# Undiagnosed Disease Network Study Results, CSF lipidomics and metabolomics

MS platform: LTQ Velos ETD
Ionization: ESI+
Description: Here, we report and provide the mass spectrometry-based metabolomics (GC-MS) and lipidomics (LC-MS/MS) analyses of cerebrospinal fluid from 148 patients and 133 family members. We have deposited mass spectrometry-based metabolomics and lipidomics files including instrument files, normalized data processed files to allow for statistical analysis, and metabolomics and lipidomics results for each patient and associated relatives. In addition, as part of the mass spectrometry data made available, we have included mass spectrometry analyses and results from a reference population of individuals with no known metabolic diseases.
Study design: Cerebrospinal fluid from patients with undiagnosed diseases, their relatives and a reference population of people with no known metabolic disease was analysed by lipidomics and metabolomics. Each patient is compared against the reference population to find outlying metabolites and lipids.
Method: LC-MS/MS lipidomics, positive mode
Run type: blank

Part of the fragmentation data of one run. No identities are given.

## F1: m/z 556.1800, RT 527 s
peak_mz,intensity
206.1588,3
249.1337,4
267.9381,4
280.2220,4
312.9876,3
371.2726,14
372.1699,7
373.0815,7
375.6987,2
381.4247,4
399.0202,3
410.2646,4
412.8558,7
414.1663,2
449.1279,2
452.6633,3
465.4005,3
468.3934,6
471.2437,9
472.4517,3
495.7413,11
496.5241,10
497.3658,2
498.3455,9
505.4561,3
510.2564,3
511.2108,4
512.4692,3
513.2941,7
520.1827,7
521.3268,16
537.2856,4
538.3351,15
539.4167,100
545.9377,2
548.1959,4

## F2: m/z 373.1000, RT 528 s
peak_mz,intensity
106.9618,4
175.0938,4
184.1627,4
209.2445,4
266.9981,15
267.9998,7
268.9966,61
283.0472,8
283.2654,8
285.0108,18
286.0112,12
287.0072,100
296.7589,4
357.0682,82

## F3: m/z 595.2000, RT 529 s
peak_mz,intensity
335.2062,9
338.2120,12
367.2147,9
381.1794,12
407.3207,9
409.1356,8
419.1281,9
435.2349,9
437.3450,8
449.6740,7
465.3258,14
475.2789,8
481.1074,7
496.9702,9
507.2113,8
510.1779,25
511.1948,12
513.3608,8
519.2765,18
521.0662,11
532.2864,16
534.2924,12
535.2663,90
536.7085,52
537.3640,35
542.4450,7
548.5626,7
551.1672,32
552.2349,8
558.7242,9
559.4365,24
576.4357,12
577.3791,100
578.2780,18
579.2552,9
586.2900,7

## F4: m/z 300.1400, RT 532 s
peak_mz,intensity
109.0500,3
170.1302,3
184.1258,2
185.0334,2
218.0469,5
226.1479,2
237.0092,3
239.2467,3
240.0033,16
241.1419,8
241.9202,2
243.2227,2
254.2460,2
255.1796,2
256.0624,3
257.0856,7
258.3231,2
259.1408,6
263.0177,2
264.1204,2
270.1335,3
272.2416,9
273.2347,7
279.0543,3
281.3515,4
282.1271,40
283.1501,100
284.0038,2

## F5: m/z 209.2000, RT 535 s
peak_mz,intensity
86.1034,1
121.1288,4
123.1386,2
125.1286,2
133.0621,2
135.1194,7
137.0911,3
149.0341,58
151.1228,6
163.2038,8
165.1181,5
167.0515,54
169.2211,1
171.1259,1
173.1738,2
177.0320,5
180.8265,9
182.1818,28
191.1047,100

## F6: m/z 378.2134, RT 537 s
peak_mz,intensity
90.9851,41
99.0443,100
115.0749,51
122.0880,48
144.8209,49
167.8775,46
254.2250,49
262.0471,94
280.0590,65
360.1077,57

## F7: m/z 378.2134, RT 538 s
peak_mz,intensity
95.0265,8
97.0853,21
99.1027,29
111.1394,23
113.0716,25
123.1458,13
133.0838,12
137.1439,8
141.1003,18
157.1173,8
179.1154,15
206.2390,8
220.0247,11
234.2195,9
237.2120,10
248.2115,15
262.1989,13
266.1969,8
267.0931,9
290.3329,8
293.2139,15
302.0501,8
310.0406,20
317.2237,8
318.1081,26
319.1098,12
320.2031,39
320.8736,8
332.1796,9
333.9200,9
342.0157,15
343.1449,17
350.0244,10
360.3427,100
361.2759,52
362.9878,19

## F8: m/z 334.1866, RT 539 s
peak_mz,intensity
85.1053,7
95.1223,11
97.0664,44
99.1242,22
101.0728,40
109.1386,30
111.0366,12
113.0584,35
115.0864,29
123.0983,14
125.0485,7
131.1026,9
141.0504,13
149.1457,20
153.0539,7
155.1195,10
157.0931,16
167.1042,18
169.1335,43
171.1428,47
183.1967,6
187.1586,7
204.1281,7
241.2784,6
245.1348,7
247.1795,7
248.9718,8
257.2673,16
271.1830,7
274.1285,14
275.0412,23
275.9387,10
293.1561,9
299.2511,25
316.1736,51
317.0655,100

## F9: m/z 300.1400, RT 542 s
peak_mz,intensity
106.0947,2
131.0581,1
140.1789,1
161.1868,1
177.1931,1
178.1540,1
197.1084,1
199.1398,1
200.1078,1
214.9981,1
216.1616,1
218.2197,1
223.1421,1
225.1265,1
226.2113,1
237.2086,1
239.2442,1
240.1595,2
241.0080,4
242.1487,1
245.1075,1
254.2598,2
256.0439,1
257.0373,1
258.2419,1
259.1101,2
262.7325,1
264.2650,2
265.3255,1
276.8730,1
282.0893,15
283.0885,27
300.1368,100

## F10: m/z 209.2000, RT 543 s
peak_mz,intensity
109.0807,3
113.0905,4
121.0531,3
123.1394,3
135.0575,4
137.1114,2
139.1721,18
145.1630,2
147.1298,3
149.0517,63
151.1380,5
153.1763,7
163.0898,8
165.0236,2
167.0345,54
177.1663,3
179.0460,2
181.1290,8
191.1862,100

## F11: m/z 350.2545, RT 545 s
peak_mz,intensity
115.1387,4
117.0996,1
143.0456,5
144.1197,6
159.1608,1
171.0957,100
189.2241,1
217.0673,1
218.1429,88
273.1525,1
315.0466,1
332.1608,6
333.2321,4

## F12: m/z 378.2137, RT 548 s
peak_mz,intensity
99.0438,53
110.1473,50
115.0757,55
124.8385,42
128.9520,46
139.0759,42
159.9751,40
210.7515,45
261.0424,61
262.0469,100
265.7041,36
277.0474,44
340.0295,41
354.4024,39
360.1146,72
366.9851,39

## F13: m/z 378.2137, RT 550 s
peak_mz,intensity
97.1173,5
98.9734,12
101.0672,12
111.0455,13
113.1227,37
115.0744,17
141.0489,9
157.0687,26
169.1759,5
180.0601,8
190.9082,5
217.0481,6
220.2188,11
229.0363,6
237.0498,12
248.2001,9
260.8892,7
262.0886,7
278.0654,5
293.0577,30
297.0659,9
302.3788,6
315.1622,8
316.2284,7
318.1278,41
319.2113,15
320.1618,18
337.2299,5
341.1497,8
342.3170,28
343.1971,19
350.3043,10
352.0625,6
360.1465,96
361.1814,100
364.2595,6

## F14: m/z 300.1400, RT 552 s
peak_mz,intensity
106.0477,3
123.1115,3
126.9288,2
166.2124,3
168.1609,2
191.1208,3
201.1820,2
215.0666,7
225.2178,6
226.1839,4
239.1185,3
240.1096,10
241.1262,10
242.1947,2
244.0072,3
254.2013,14
259.0769,5
264.0822,5
265.1879,7
268.3333,2
282.0800,36
283.1176,100

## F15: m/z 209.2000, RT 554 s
peak_mz,intensity
113.0815,5
121.0420,1
123.1266,2
124.1622,1
135.1197,5
137.1523,2
139.1441,14
147.1072,1
148.9774,52
149.8840,1
151.1042,6
152.1621,2
153.1335,5
163.1878,7
165.1034,2
167.0157,37
173.1173,1
177.1463,3
179.1145,2
180.9304,5
182.2222,25
185.0566,1
191.0917,100
191.9720,2

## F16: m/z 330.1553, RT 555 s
peak_mz,intensity
126.1063,3
130.0230,11
133.0838,4
151.0334,3
155.0201,4
169.1729,20
181.1445,2
186.1500,16
197.1976,4
198.1593,5
205.1790,3
207.1093,22
211.1538,3
233.0116,4
243.0236,4
245.0286,9
252.3065,3
253.2180,14
254.1416,3
256.2510,3
258.0093,8
267.2384,7
268.2383,25
269.3046,7
270.2745,46
271.1681,14
273.1805,3
274.1273,4
284.1566,5
285.0852,10
286.8282,3
289.0294,4
295.0753,15
312.0577,33
313.1852,100
315.1794,3

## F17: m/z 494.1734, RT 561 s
peak_mz,intensity
191.1495,6
252.2583,6
253.1287,8
285.3041,9
291.2066,8
309.3409,11
317.2246,5
322.2749,7
325.1987,8
337.3016,6
362.9251,8
379.0685,8
392.1357,6
395.2667,7
405.3205,6
407.1265,8
408.8659,16
412.1463,7
419.2276,6
431.0018,11
433.1811,9
434.1201,23
435.1654,39
436.4924,20
439.3584,9
445.1065,78
447.3515,9
450.2798,7
451.0644,8
452.9253,5
457.7270,8
459.3242,12
475.5037,46
476.3237,100
477.2088,90
485.7018,7

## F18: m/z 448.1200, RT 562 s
peak_mz,intensity
100.0660,3
100.0696,3
147.0662,11
149.0451,36
150.0439,12
151.0418,13
170.1368,3
224.0641,3
225.0416,6
226.0434,5
227.0382,5
294.9297,4
322.7372,4
325.9827,4
327.9856,11
342.0179,27
343.0160,42
344.0164,100
360.0284,14
361.0257,31
362.0270,72
378.1739,4
432.0885,4

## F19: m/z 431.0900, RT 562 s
peak_mz,intensity
98.9843,2
147.0661,11
148.0650,1
149.0452,32
150.0441,5
151.0419,10
167.0556,3
169.0525,1
207.0314,1
225.0434,4
226.0442,2
227.0401,2
324.9858,2
325.9889,2
326.9853,6
341.0187,22
342.0190,30
343.0164,100
344.9954,2
359.0295,14
360.0300,19
361.0271,60
431.0874,9

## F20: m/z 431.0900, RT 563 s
peak_mz,intensity
341.0256,19
342.0514,22
343.0091,100
359.0417,3
360.0505,2
360.9532,13
413.2154,2

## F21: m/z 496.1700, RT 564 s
peak_mz,intensity
151.1461,2
164.1236,2
210.1323,2
211.2181,10
223.2108,2
283.2182,10
333.1425,2
336.3419,2
363.1763,2
393.0117,2
394.3270,2
408.0981,3
409.0673,3
411.0173,9
412.0306,4
432.4388,2
433.3033,4
434.3609,3
435.2875,3
436.0667,21
437.3265,10
438.3284,9
439.5166,4
450.5445,2
451.5238,4
452.2317,3
453.2704,2
454.1668,2
454.8994,2
458.0194,2
460.3564,2
464.3447,3
477.3888,3
478.2602,25
479.4752,100
480.2718,2

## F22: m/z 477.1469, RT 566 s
peak_mz,intensity
255.0469,5
269.1309,4
283.2880,7
301.1738,4
307.1592,4
319.1159,4
323.0096,4
329.1209,5
345.1306,3
347.1048,5
355.1449,3
357.2611,8
359.1768,6
389.2115,4
391.1706,4
392.1316,10
392.9859,8
401.0568,5
403.2365,8
414.2202,3
415.1130,5
416.1605,5
417.1063,25
418.4138,7
419.1620,37
420.0732,3
433.2409,7
435.0812,4
440.7633,6
441.4460,7
442.2309,5
443.3094,3
458.3687,15
459.2868,100
460.1971,52
460.8116,5

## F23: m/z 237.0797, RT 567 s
peak_mz,intensity
104.0963,29
105.0868,7
109.1021,10
113.1419,4
123.1593,9
125.1289,3
127.1717,3
135.1364,3
139.1356,2
140.1589,1
149.1338,4
153.0888,3
157.1938,1
161.1869,2
166.1051,1
167.1091,1
175.1230,2
177.1743,14
178.0497,2
179.0309,18
181.1472,3
189.1283,1
193.1905,3
195.0489,8
195.9691,3
201.2173,7
205.1484,3
209.1247,4
217.2339,1
219.1720,100
220.1404,2

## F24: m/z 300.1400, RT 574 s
peak_mz,intensity
131.0929,4
173.1800,3
191.1078,4
211.2292,2
219.1312,2
221.0942,2
225.1911,3
240.1484,4
241.0790,9
241.9794,3
244.9057,3
255.1024,5
256.0143,2
257.0937,6
258.7701,4
264.1275,4
268.2302,4
270.0010,5
282.2096,44
283.1921,100
286.8708,2

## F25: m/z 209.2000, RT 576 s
peak_mz,intensity
83.0869,2
99.1095,1
111.1458,1
121.1089,4
123.0097,3
131.1141,1
135.1790,7
137.0406,1
139.1170,20
149.0539,50
153.1728,3
163.1290,9
165.0806,3
167.0868,37
173.1133,3
177.0960,2
181.1799,7
182.1933,28
191.0888,100
193.1301,1

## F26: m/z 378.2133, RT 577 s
peak_mz,intensity
97.1246,19
99.1087,15
101.0529,10
111.0893,12
113.1098,19
123.0603,7
137.1029,12
187.1264,8
196.1968,8
216.2298,9
231.0458,6
246.2144,8
248.2184,24
264.0545,9
266.2228,7
288.2667,8
291.2857,11
293.0882,10
296.0836,8
297.1554,11
301.2451,8
304.2388,8
315.2346,9
318.0396,45
319.1142,15
319.9650,23
321.0312,20
332.4032,7
334.2399,10
337.1017,7
339.9656,12
342.0231,11
343.2456,34
360.2201,100
361.1427,94
369.6779,7

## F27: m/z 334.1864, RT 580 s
peak_mz,intensity
95.1020,8
97.0963,62
99.0506,29
101.0503,38
111.1209,14
113.0354,36
115.1334,25
123.0783,29
125.0607,9
127.1094,8
131.0472,20
139.1339,12
141.0491,8
149.0444,20
155.0520,10
157.1674,10
165.1920,6
167.1479,19
169.1193,39
171.1102,37
179.1525,7
185.2071,6
225.2816,7
249.0571,12
257.1904,8
271.0548,8
274.1779,18
275.1614,21
276.2615,7
289.9530,6
290.9174,10
292.2980,11
298.2297,9
299.1975,26
316.2755,30
317.1443,100

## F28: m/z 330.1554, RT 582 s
peak_mz,intensity
130.0539,8
136.9763,3
145.1426,5
169.1077,6
171.1807,6
181.1127,6
186.1728,12
203.1131,5
207.0504,39
215.0891,4
216.0045,3
233.0756,3
241.8650,2
245.0710,11
248.7436,5
252.0990,4
253.1081,13
255.0003,7
256.1925,5
258.1418,10
267.1608,8
268.2680,9
270.3262,48
271.1273,13
272.1274,10
272.9982,3
274.1945,2
285.0881,5
287.1841,4
288.0929,4
289.2871,4
295.2193,10
301.9552,4
312.2701,20
313.0978,100
313.8554,4

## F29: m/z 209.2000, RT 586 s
peak_mz,intensity
85.0492,1
99.0431,1
113.0851,4
121.1237,1
135.1754,5
137.1668,1
147.1114,1
149.0122,54
151.1579,9
153.1461,8
163.1560,6
165.1338,3
167.0936,39
183.1216,1
191.0809,100

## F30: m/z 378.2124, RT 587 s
peak_mz,intensity
99.0773,28
101.1222,18
111.0653,42
115.0681,27
123.1650,38
141.0671,25
153.0449,11
154.1993,10
176.2056,10
219.0771,10
222.2839,9
230.1325,11
246.2584,9
246.9662,9
248.0476,25
281.0840,8
285.8468,13
290.1790,7
292.9810,23
301.1143,16
302.9890,7
317.1101,14
317.9565,53
319.9404,30
321.0130,23
332.1194,9
334.0234,13
335.2516,13
336.8321,32
343.0861,49
347.1427,9
359.2924,12
360.2026,99
361.1617,100
369.1685,9
369.7820,11

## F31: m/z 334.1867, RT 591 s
peak_mz,intensity
99.1184,16
111.1187,15
113.1494,29
115.1430,31
120.9586,5
123.1059,20
127.1485,10
131.1330,14
139.0456,10
149.1062,27
153.1665,4
155.1885,11
157.1574,15
158.9840,5
165.1008,6
167.1649,37
169.1975,29
171.1231,32
187.1825,7
204.1447,9
217.1160,4
234.2568,7
242.9638,6
249.1093,16
257.1275,13
261.2894,5
266.9698,5
275.1755,16
275.9532,14
277.1682,13
287.9989,5
290.0346,7
291.0880,8
299.1345,27
316.0441,31
317.1689,100

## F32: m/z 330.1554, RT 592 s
peak_mz,intensity
127.1036,3
129.1245,3
137.0482,4
138.1362,3
156.1167,3
162.2000,5
163.9474,5
169.0806,6
185.1309,3
186.1273,15
206.0863,4
207.1783,20
225.2303,3
228.0904,3
239.1757,4
245.2637,8
253.1384,11
254.0807,3
255.2578,3
256.1973,5
258.2032,6
267.1450,4
268.3287,18
270.1539,44
270.9486,8
272.2427,14
284.2318,3
285.1397,6
287.2145,6
288.1399,5
294.3362,3
295.0183,21
302.2511,3
312.1000,52
313.1412,100
322.1810,3

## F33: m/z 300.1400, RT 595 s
peak_mz,intensity
80.9435,2
108.9314,5
119.9439,2
123.9979,4
126.1541,2
138.0734,3
168.1928,2
176.1730,2
184.0089,3
185.1725,2
187.8444,3
207.1760,3
208.2074,2
210.1512,3
217.0067,2
222.1580,4
223.2650,2
226.2237,3
232.2342,3
236.7857,4
238.7619,4
240.0743,8
240.9757,5
242.2463,6
242.9985,6
245.1285,2
255.2199,2
258.0777,8
259.1450,7
262.2492,3
265.2147,5
270.8169,3
272.2950,3
282.1386,50
283.1596,100
284.1310,10

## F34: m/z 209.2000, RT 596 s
peak_mz,intensity
109.1478,1
113.0913,3
133.0414,1
135.1546,2
136.9531,4
139.1782,20
145.0631,1
147.1089,5
149.0771,64
152.1636,5
153.1758,8
163.1633,8
165.0634,5
166.0627,2
167.0713,48
173.1560,4
181.0607,7
182.2273,26
191.0654,100

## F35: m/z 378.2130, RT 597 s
peak_mz,intensity
89.0894,10
97.0859,31
101.0637,20
109.1278,11
113.1271,24
115.0518,14
123.0824,18
135.0918,9
141.1570,24
157.0909,17
180.1267,10
229.1798,11
231.2100,12
235.0137,8
243.2199,9
248.0948,17
257.0081,14
262.1838,8
274.2348,10
276.2545,8
291.2469,7
293.1240,15
302.0888,8
314.3898,7
315.0371,10
318.0280,64
319.9167,31
332.2555,8
334.1416,16
337.2131,17
342.1236,20
343.0491,34
355.1757,7
357.1168,13
360.2610,100
361.2030,93

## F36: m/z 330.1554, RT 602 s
peak_mz,intensity
105.0375,4
124.1374,4
130.1269,5
145.1654,9
153.1826,4
162.1918,3
186.0635,33
190.1742,4
195.1375,3
195.9815,4
197.2127,7
207.2026,37
212.2384,3
225.2163,6
227.2373,3
243.9691,3
245.0515,6
249.0428,4
253.2293,19
254.0823,5
255.2268,5
256.2230,11
267.1799,10
270.1068,45
271.0523,14
272.1418,16
273.0173,7
284.0934,4
285.2416,12
289.3054,3
293.9212,11
294.7013,6
295.3015,14
302.9239,4
311.2538,13
313.2823,100

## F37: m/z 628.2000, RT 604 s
peak_mz,intensity
223.0776,29
270.2207,6
313.3021,6
352.2862,4
355.0857,10
371.0988,77
374.1614,4
383.3921,6
388.2804,4
389.1735,8
415.2574,30
445.1046,16
456.0117,5
477.2992,5
496.5768,8
498.4268,5
507.9834,8
513.3990,7
540.2435,6
542.1357,8
543.1407,21
550.2271,8
551.3452,4
565.1465,13
568.5360,11
569.6635,13
570.3434,9
584.3923,6
590.6497,8
591.9198,9
593.1230,46
609.4818,6
610.2975,36
611.3488,100
611.9868,7
619.8580,9

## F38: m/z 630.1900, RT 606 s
peak_mz,intensity
223.1187,29
225.0546,31
297.0564,10
355.1136,18
356.9192,22
371.1779,44
372.1931,12
373.2123,62
389.2522,9
391.1959,12
393.3256,12
396.3414,16
411.2159,10
445.2243,15
447.1598,29
499.2999,11
500.3448,10
524.3029,10
545.0593,60
545.9985,13
554.4252,11
556.3196,13
567.2460,14
568.3133,16
570.1245,40
570.9380,14
571.9969,29
584.4984,11
586.1716,25
586.9818,11
594.1879,20
595.1978,100
611.7515,23
612.5621,65
613.4240,63
614.4356,10

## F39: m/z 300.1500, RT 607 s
peak_mz,intensity
112.0920,2
114.0296,3
123.1090,4
124.0340,2
125.0614,4
126.9854,2
160.0326,2
167.0561,3
168.1340,3
172.0876,3
176.1621,2
182.1508,4
184.1083,2
190.2301,2
199.0016,2
200.1677,5
208.1659,2
212.1476,6
215.1839,3
222.9673,2
230.1786,2
237.1696,4
240.1678,8
241.1379,5
242.1330,5
253.2256,2
255.1249,3
258.1035,5
264.2147,4
265.1807,5
272.2086,4
272.9962,3
282.2773,39
283.1431,100

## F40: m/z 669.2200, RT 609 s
peak_mz,intensity
237.2457,22
365.2812,15
367.2701,16
397.2444,17
403.1900,14
447.1453,19
467.3969,19
479.3369,20
481.3658,26
501.4308,18
525.3535,18
527.3475,18
536.9975,18
539.3962,19
551.2094,15
553.3026,27
555.2537,19
571.4172,22
574.9170,17
584.1531,67
585.1202,78
593.4514,22
595.5230,16
607.1096,22
609.3542,35
611.1597,86
613.2276,22
625.2094,21
625.9756,22
631.1978,30
641.1343,19
642.3195,16
649.8553,16
650.8464,50
651.5388,100
653.1308,29
